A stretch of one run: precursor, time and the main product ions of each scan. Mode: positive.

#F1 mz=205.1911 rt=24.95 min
{"ions": [[57.071, 6], [87.045, 100], [117.988, 4], [149.023, 69], [155.015, 5], [167.999, 5], [205.192, 23]]}

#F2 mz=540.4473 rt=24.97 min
{"ions": [[327.202, 21], [419.101, 3], [440.799, 4], [523.419, 5], [540.448, 100]]}

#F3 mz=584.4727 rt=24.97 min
{"ions": [[57.934, 4], [117.834, 6], [268.196, 5], [371.229, 22], [394.983, 7], [584.480, 100]]}

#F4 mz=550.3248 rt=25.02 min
{"ions": [[224.902, 1], [239.095, 2], [369.119, 2], [420.357, 8], [421.359, 15], [476.420, 17], [477.422, 59], [533.191, 3], [533.482, 2], [550.325, 100]]}

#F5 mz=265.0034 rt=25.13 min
{"ions": [[50.042, 5], [92.107, 6], [107.853, 5], [241.989, 31], [256.004, 69], [265.003, 100]]}

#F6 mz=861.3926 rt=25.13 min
{"ions": [[140.848, 5], [178.098, 5], [215.969, 5], [215.991, 5], [723.529, 8], [825.418, 79], [861.396, 100]]}

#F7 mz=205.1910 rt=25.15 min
{"ions": [[57.071, 4], [70.992, 42], [70.996, 22], [87.045, 100], [149.023, 55], [205.192, 27]]}

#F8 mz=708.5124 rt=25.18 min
{"ions": [[112.016, 1], [367.761, 1], [604.007, 2], [663.454, 36], [708.513, 100]]}

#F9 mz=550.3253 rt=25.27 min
{"ions": [[221.087, 2], [295.105, 2], [369.122, 2], [420.356, 10], [421.358, 15], [476.419, 15], [477.422, 65], [533.194, 5], [533.484, 3], [550.325, 100]]}

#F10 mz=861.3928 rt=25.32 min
{"ions": [[71.000, 25], [71.004, 55], [316.294, 4], [745.471, 8], [825.418, 72], [861.394, 100]]}

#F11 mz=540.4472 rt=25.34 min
{"ions": [[58.926, 4], [74.988, 4], [99.896, 3], [112.015, 4], [259.140, 4], [327.202, 28], [474.248, 5], [523.419, 7], [540.449, 100]]}

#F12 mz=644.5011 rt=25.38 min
{"ions": [[72.013, 8], [72.017, 10], [83.085, 3], [300.775, 3], [420.240, 4], [459.281, 5], [546.525, 25], [626.492, 100], [644.496, 54]]}

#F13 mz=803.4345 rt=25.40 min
{"ions": [[294.251, 2], [504.232, 2], [723.629, 3], [767.458, 100], [803.437, 19]]}

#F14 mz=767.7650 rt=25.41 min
{"ions": [[85.077, 6], [104.108, 10], [283.951, 5], [290.791, 4], [368.174, 4], [432.425, 5], [606.570, 5], [688.034, 5], [723.514, 6], [767.765, 100]]}

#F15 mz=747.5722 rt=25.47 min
{"ions": [[85.077, 20], [110.121, 8], [115.865, 9], [166.083, 10], [389.861, 10], [604.534, 11], [723.558, 14], [747.575, 100]]}

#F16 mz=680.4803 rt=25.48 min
{"ions": [[410.837, 2], [663.455, 100]]}

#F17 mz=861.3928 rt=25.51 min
{"ions": [[117.119, 5], [127.911, 5], [413.948, 6], [691.165, 6], [723.546, 8], [790.278, 6], [825.415, 88], [861.394, 100]]}

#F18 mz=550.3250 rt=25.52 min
{"ions": [[239.096, 3], [369.123, 2], [420.358, 7], [421.359, 14], [432.685, 2], [476.419, 17], [477.422, 63], [533.484, 3], [550.325, 100]]}

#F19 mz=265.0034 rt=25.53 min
{"ions": [[69.063, 6], [201.041, 5], [205.181, 6], [208.963, 5], [241.988, 27], [242.094, 5], [256.004, 49], [265.004, 100]]}

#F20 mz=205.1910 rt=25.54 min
{"ions": [[66.025, 5], [87.045, 100], [130.123, 9], [149.023, 59], [205.191, 41]]}

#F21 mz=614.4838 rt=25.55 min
{"ions": [[71.915, 16], [71.918, 6], [142.182, 3], [190.077, 4], [415.251, 14], [483.662, 5], [551.052, 4], [614.484, 100]]}

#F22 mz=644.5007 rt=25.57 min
{"ions": [[71.064, 33], [71.068, 5], [115.065, 4], [243.725, 4], [251.969, 4], [453.208, 4], [546.523, 30], [626.493, 100], [638.728, 4], [644.496, 52]]}

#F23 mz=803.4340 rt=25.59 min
{"ions": [[340.315, 2], [492.289, 2], [502.818, 2], [723.586, 2], [767.458, 100], [803.431, 21]]}

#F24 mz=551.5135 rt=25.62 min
{"ions": [[478.424, 98], [506.361, 40], [545.946, 24], [551.506, 100]]}

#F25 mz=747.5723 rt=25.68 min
{"ions": [[53.901, 10], [136.162, 12], [315.317, 13], [408.050, 11], [443.238, 13], [588.461, 11], [604.537, 16], [723.573, 13], [747.577, 100]]}

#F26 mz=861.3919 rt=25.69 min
{"ions": [[114.009, 5], [119.952, 6], [280.018, 5], [305.139, 5], [421.267, 6], [691.922, 6], [745.478, 9], [809.316, 6], [825.419, 82], [861.393, 100]]}

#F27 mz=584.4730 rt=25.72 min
{"ions": [[59.975, 4], [195.921, 5], [215.831, 5], [235.799, 5], [368.925, 5], [371.228, 18], [486.373, 6], [495.999, 6], [567.436, 6], [584.479, 100]]}

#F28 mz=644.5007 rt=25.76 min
{"ions": [[60.959, 3], [71.064, 14], [71.068, 35], [210.198, 3], [230.152, 4], [508.723, 4], [546.527, 35], [626.396, 6], [626.491, 100], [644.496, 60]]}

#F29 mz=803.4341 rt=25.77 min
{"ions": [[71.043, 17], [71.047, 7], [207.076, 2], [345.088, 2], [365.210, 2], [723.194, 4], [767.458, 100], [803.435, 19]]}

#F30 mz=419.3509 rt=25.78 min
{"ions": [[70.994, 100], [72.923, 7], [87.957, 7], [91.090, 5], [93.861, 6], [107.049, 81], [149.060, 33], [167.070, 12], [235.137, 8], [240.979, 8]]}

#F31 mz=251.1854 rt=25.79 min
{"ions": [[59.050, 9], [70.982, 14], [70.985, 100], [81.069, 6], [94.065, 7], [114.032, 7], [204.041, 6]]}

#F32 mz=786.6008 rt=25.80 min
{"ions": [[71.077, 66], [93.101, 5], [184.073, 6], [188.949, 5], [223.860, 5], [225.869, 5], [723.414, 11], [786.600, 100]]}

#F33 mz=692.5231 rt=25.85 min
{"ions": [[71.043, 19], [71.047, 59], [246.265, 5], [353.347, 5], [577.521, 100]]}

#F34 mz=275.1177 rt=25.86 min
{"ions": [[71.019, 100], [88.025, 6], [174.034, 8], [196.834, 9]]}

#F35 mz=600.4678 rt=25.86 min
{"ions": [[53.006, 3], [132.044, 3], [191.881, 4], [331.105, 4], [414.218, 4], [415.255, 18], [600.470, 100]]}

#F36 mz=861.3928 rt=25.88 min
{"ions": [[116.835, 4], [157.938, 5], [434.123, 6], [623.293, 7], [723.518, 7], [740.688, 7], [745.475, 9], [825.419, 88], [861.391, 100]]}

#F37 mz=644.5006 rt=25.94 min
{"ions": [[114.911, 3], [126.847, 3], [407.283, 3], [412.495, 3], [514.014, 4], [528.513, 4], [546.526, 30], [567.682, 3], [626.491, 100], [644.498, 39]]}

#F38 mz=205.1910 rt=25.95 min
{"ions": [[57.071, 5], [87.045, 100], [101.060, 6], [149.024, 49], [205.193, 26]]}

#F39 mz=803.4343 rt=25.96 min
{"ions": [[216.885, 2], [422.730, 2], [603.534, 3], [648.814, 2], [723.510, 3], [723.624, 3], [767.458, 100], [803.437, 23]]}

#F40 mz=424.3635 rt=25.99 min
{"ions": [[70.984, 100], [137.061, 6], [199.872, 7], [239.151, 15]]}

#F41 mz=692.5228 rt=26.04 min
{"ions": [[71.042, 48], [71.046, 30], [95.995, 6], [143.027, 6], [184.214, 6], [281.756, 6], [454.290, 6], [577.519, 100]]}

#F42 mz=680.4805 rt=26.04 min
{"ions": [[72.208, 13], [96.718, 3], [97.028, 3], [663.455, 100]]}

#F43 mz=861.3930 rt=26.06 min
{"ions": [[79.082, 4], [115.112, 5], [278.962, 4], [302.849, 5], [654.170, 6], [745.478, 10], [825.413, 70], [861.395, 100]]}

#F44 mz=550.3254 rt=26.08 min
{"ions": [[71.092, 10], [71.096, 7], [295.104, 2], [369.125, 2], [420.358, 8], [421.358, 16], [476.420, 20], [477.421, 73], [533.484, 3], [550.324, 100]]}

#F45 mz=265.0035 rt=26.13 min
{"ions": [[241.988, 24], [248.767, 6], [256.003, 48], [256.028, 5], [265.003, 100]]}

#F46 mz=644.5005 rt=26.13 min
{"ions": [[282.308, 4], [391.181, 4], [440.081, 4], [546.526, 29], [626.492, 100], [644.495, 54]]}

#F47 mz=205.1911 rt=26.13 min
{"ions": [[87.045, 100], [101.061, 8], [149.024, 55], [205.192, 33]]}

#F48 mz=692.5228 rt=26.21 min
{"ions": [[54.030, 5], [71.010, 24], [71.014, 63], [100.987, 5], [229.079, 5], [269.792, 6], [373.419, 6], [401.198, 6], [422.410, 8], [577.519, 100]]}

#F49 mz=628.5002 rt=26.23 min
{"ions": [[70.998, 100], [71.002, 20], [349.740, 8], [361.268, 8], [371.103, 42], [411.351, 9], [524.395, 10]]}

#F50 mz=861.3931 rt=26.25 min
{"ions": [[567.681, 5], [687.099, 6], [723.517, 6], [745.470, 11], [825.419, 53], [861.395, 100]]}

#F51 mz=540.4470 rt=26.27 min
{"ions": [[89.999, 3], [125.019, 3], [180.826, 3], [327.202, 31], [446.650, 4], [508.221, 3], [523.423, 7], [540.449, 100]]}

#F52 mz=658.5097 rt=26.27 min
{"ions": [[71.025, 71], [71.030, 12], [117.965, 6], [178.197, 6], [315.931, 7], [459.280, 12], [556.179, 7], [658.510, 100]]}

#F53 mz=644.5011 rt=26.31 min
{"ions": [[60.275, 3], [72.709, 15], [82.808, 3], [83.581, 3], [90.738, 3], [110.823, 3], [116.404, 3], [546.524, 30], [626.491, 100], [644.495, 53]]}

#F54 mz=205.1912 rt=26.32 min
{"ions": [[57.071, 7], [87.045, 100], [149.023, 72], [175.072, 6], [188.166, 9], [205.192, 41]]}

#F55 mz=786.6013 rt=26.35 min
{"ions": [[71.080, 49], [71.084, 19], [80.112, 6], [133.028, 6], [184.074, 9], [388.113, 7], [395.413, 6], [633.704, 6], [723.503, 13], [786.602, 100]]}

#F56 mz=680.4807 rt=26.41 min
{"ions": [[78.919, 2], [80.995, 2], [90.971, 2], [663.453, 100]]}

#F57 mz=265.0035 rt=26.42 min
{"ions": [[52.991, 1], [80.949, 2], [223.977, 7], [237.992, 2], [241.988, 25], [256.003, 51], [265.004, 100]]}

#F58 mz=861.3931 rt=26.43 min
{"ions": [[71.014, 10], [71.018, 61], [87.893, 4], [712.525, 5], [723.572, 8], [745.470, 10], [825.417, 71], [861.390, 100]]}

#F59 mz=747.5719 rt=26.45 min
{"ions": [[85.077, 29], [113.073, 11], [116.145, 11], [161.083, 15], [223.776, 13], [229.051, 17], [265.303, 11], [604.536, 18], [747.577, 100]]}

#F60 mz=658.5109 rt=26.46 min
{"ions": [[141.185, 6], [205.221, 6], [249.137, 7], [584.821, 7], [658.514, 100]]}

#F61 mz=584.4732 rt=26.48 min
{"ions": [[131.149, 4], [135.935, 4], [153.159, 4], [259.289, 5], [284.300, 4], [334.975, 5], [371.229, 19], [488.783, 5], [584.479, 100]]}

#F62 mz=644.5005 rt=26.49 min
{"ions": [[196.869, 3], [278.072, 3], [311.934, 3], [340.289, 3], [459.283, 3], [546.522, 23], [626.491, 100], [644.494, 47]]}

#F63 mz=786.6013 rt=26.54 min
{"ions": [[64.059, 5], [196.867, 6], [270.736, 6], [278.288, 7], [279.937, 7], [421.490, 7], [700.436, 8], [723.558, 13], [786.603, 100]]}

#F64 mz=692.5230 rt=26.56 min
{"ions": [[106.863, 5], [192.900, 7], [248.890, 6], [328.168, 6], [354.967, 6], [577.519, 100]]}

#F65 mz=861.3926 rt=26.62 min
{"ions": [[71.015, 33], [71.020, 33], [345.174, 5], [403.168, 6], [443.443, 6], [602.735, 5], [723.556, 8], [825.419, 63], [825.566, 8], [861.398, 100]]}

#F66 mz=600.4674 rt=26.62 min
{"ions": [[62.011, 3], [67.083, 3], [176.982, 3], [186.079, 4], [349.010, 4], [374.461, 3], [415.255, 13], [442.680, 4], [507.656, 4], [600.469, 100]]}

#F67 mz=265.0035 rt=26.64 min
{"ions": [[72.067, 24], [115.875, 6], [131.967, 6], [141.115, 5], [145.855, 6], [241.988, 29], [256.004, 51], [265.004, 100]]}

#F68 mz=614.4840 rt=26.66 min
{"ions": [[99.011, 3], [100.029, 3], [202.021, 4], [415.254, 7], [473.452, 4], [505.976, 4], [614.485, 100]]}

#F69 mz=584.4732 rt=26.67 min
{"ions": [[71.891, 25], [71.896, 10], [87.871, 5], [167.823, 5], [342.420, 6], [371.228, 11], [484.398, 6], [584.480, 100]]}

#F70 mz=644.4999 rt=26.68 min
{"ions": [[52.065, 3], [91.929, 3], [153.017, 4], [181.016, 4], [234.984, 3], [432.365, 4], [452.276, 4], [546.524, 38], [626.492, 100], [644.496, 56]]}

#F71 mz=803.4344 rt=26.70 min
{"ions": [[445.031, 2], [459.908, 2], [476.785, 2], [723.589, 3], [767.460, 100], [803.435, 21]]}

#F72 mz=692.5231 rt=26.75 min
{"ions": [[59.001, 5], [73.096, 13], [87.066, 6], [368.456, 7], [400.740, 7], [405.185, 6], [519.351, 7], [577.518, 100]]}

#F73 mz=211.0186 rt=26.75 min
{"ions": [[81.071, 2], [95.086, 2], [109.102, 3], [151.112, 3], [154.994, 2], [173.003, 53], [175.149, 2], [193.121, 3], [193.159, 4], [211.019, 100]]}

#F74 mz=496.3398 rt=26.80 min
{"ions": [[76.050, 1], [168.999, 1], [283.175, 14], [292.681, 1], [478.335, 2], [479.397, 8], [496.341, 100]]}

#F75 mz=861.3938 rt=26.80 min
{"ions": [[108.079, 3], [199.023, 4], [241.103, 4], [447.739, 5], [474.990, 5], [723.512, 11], [723.628, 6], [745.477, 6], [825.417, 64], [861.393, 100]]}

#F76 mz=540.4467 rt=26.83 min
{"ions": [[106.873, 3], [135.044, 4], [202.040, 3], [327.202, 26], [523.422, 8], [540.447, 100]]}

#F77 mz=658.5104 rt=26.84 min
{"ions": [[71.077, 80], [75.965, 6], [284.127, 6], [423.963, 7], [459.281, 10], [560.702, 7], [658.510, 100]]}

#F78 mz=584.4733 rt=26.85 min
{"ions": [[62.989, 5], [81.932, 5], [257.132, 5], [371.228, 12], [549.775, 7], [584.478, 100]]}

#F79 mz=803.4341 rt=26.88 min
{"ions": [[93.937, 2], [140.885, 2], [545.181, 2], [628.793, 2], [723.572, 3], [767.315, 3], [767.458, 100], [803.435, 16]]}

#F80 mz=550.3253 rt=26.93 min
{"ions": [[71.966, 8], [239.096, 2], [295.104, 2], [369.124, 2], [420.356, 7], [421.358, 14], [476.418, 10], [477.422, 54], [533.484, 5], [550.325, 100]]}

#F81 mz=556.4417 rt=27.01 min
{"ions": [[70.987, 19], [70.992, 26], [216.850, 3], [351.867, 4], [356.061, 3], [371.229, 19], [454.835, 3], [483.706, 4], [539.411, 5], [556.443, 100]]}

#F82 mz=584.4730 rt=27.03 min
{"ions": [[162.851, 4], [206.791, 5], [222.991, 5], [320.389, 5], [371.228, 21], [540.054, 6], [584.480, 100]]}

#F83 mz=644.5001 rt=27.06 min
{"ions": [[71.068, 37], [71.072, 6], [274.731, 4], [355.409, 4], [459.280, 6], [494.140, 4], [546.524, 30], [626.397, 6], [626.491, 100], [644.495, 60]]}

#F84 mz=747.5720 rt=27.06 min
{"ions": [[85.077, 31], [122.979, 15], [243.080, 18], [311.372, 21], [465.463, 19], [582.869, 20], [747.576, 100]]}

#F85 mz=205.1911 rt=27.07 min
{"ions": [[57.071, 7], [72.069, 36], [87.045, 100], [149.024, 71], [205.192, 42]]}

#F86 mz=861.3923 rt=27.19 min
{"ions": [[94.079, 5], [277.023, 5], [305.347, 6], [313.294, 5], [555.150, 6], [557.166, 6], [723.637, 10], [745.473, 10], [825.419, 59], [861.393, 100]]}

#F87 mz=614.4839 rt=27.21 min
{"ions": [[126.912, 3], [158.816, 3], [167.181, 3], [230.796, 3], [249.722, 3], [265.122, 4], [415.254, 14], [614.484, 100]]}

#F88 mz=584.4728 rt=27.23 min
{"ions": [[51.065, 4], [90.980, 5], [227.222, 5], [371.228, 12], [567.439, 8], [584.479, 100]]}

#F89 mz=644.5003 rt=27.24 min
{"ions": [[71.070, 37], [71.074, 20], [85.103, 4], [546.524, 28], [626.492, 100], [644.497, 60]]}

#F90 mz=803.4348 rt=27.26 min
{"ions": [[131.959, 2], [198.908, 2], [295.217, 3], [723.647, 4], [767.459, 100], [803.430, 18]]}

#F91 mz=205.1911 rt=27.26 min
{"ions": [[57.071, 5], [62.981, 4], [87.045, 100], [149.024, 64], [164.211, 5], [205.191, 50]]}

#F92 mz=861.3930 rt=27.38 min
{"ions": [[251.820, 6], [417.985, 7], [513.144, 8], [514.708, 6], [518.863, 7], [592.172, 6], [594.935, 6], [723.639, 9], [825.421, 84], [861.395, 100]]}

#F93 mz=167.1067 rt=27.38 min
{"ions": [[59.535, 3], [72.256, 11], [72.260, 7], [79.222, 3], [82.990, 100], [88.364, 4], [105.542, 3], [162.261, 3]]}

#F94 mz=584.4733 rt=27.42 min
{"ions": [[71.028, 41], [71.032, 37], [90.112, 6], [237.981, 6], [371.228, 12], [382.253, 8], [388.280, 7], [584.478, 100]]}

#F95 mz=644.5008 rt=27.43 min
{"ions": [[90.045, 3], [359.748, 4], [474.715, 4], [512.035, 4], [546.533, 25], [588.626, 4], [604.783, 5], [626.493, 100], [629.488, 4], [644.495, 65]]}

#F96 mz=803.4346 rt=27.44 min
{"ions": [[325.263, 2], [329.391, 2], [401.299, 2], [767.458, 100], [803.436, 22]]}

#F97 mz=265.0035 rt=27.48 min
{"ions": [[71.013, 77], [120.980, 4], [132.825, 5], [241.989, 23], [256.002, 48], [265.003, 100]]}

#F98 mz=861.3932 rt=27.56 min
{"ions": [[71.940, 21], [180.880, 4], [387.471, 5], [694.433, 6], [696.805, 6], [723.581, 8], [745.471, 7], [777.324, 5], [825.417, 73], [861.394, 100]]}

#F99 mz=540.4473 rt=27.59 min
{"ions": [[71.936, 8], [71.941, 19], [284.188, 5], [327.202, 23], [369.909, 5], [386.850, 5], [393.145, 4], [523.425, 5], [532.389, 5], [540.449, 100]]}

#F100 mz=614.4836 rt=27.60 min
{"ions": [[83.003, 4], [156.845, 4], [219.118, 4], [614.487, 100]]}

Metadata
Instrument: Q Exactive
Material: lipid standard mix
Run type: standard
Data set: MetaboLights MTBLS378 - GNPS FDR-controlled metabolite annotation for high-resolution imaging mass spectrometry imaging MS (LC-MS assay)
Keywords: GNPS Metabolomics MetaboLights
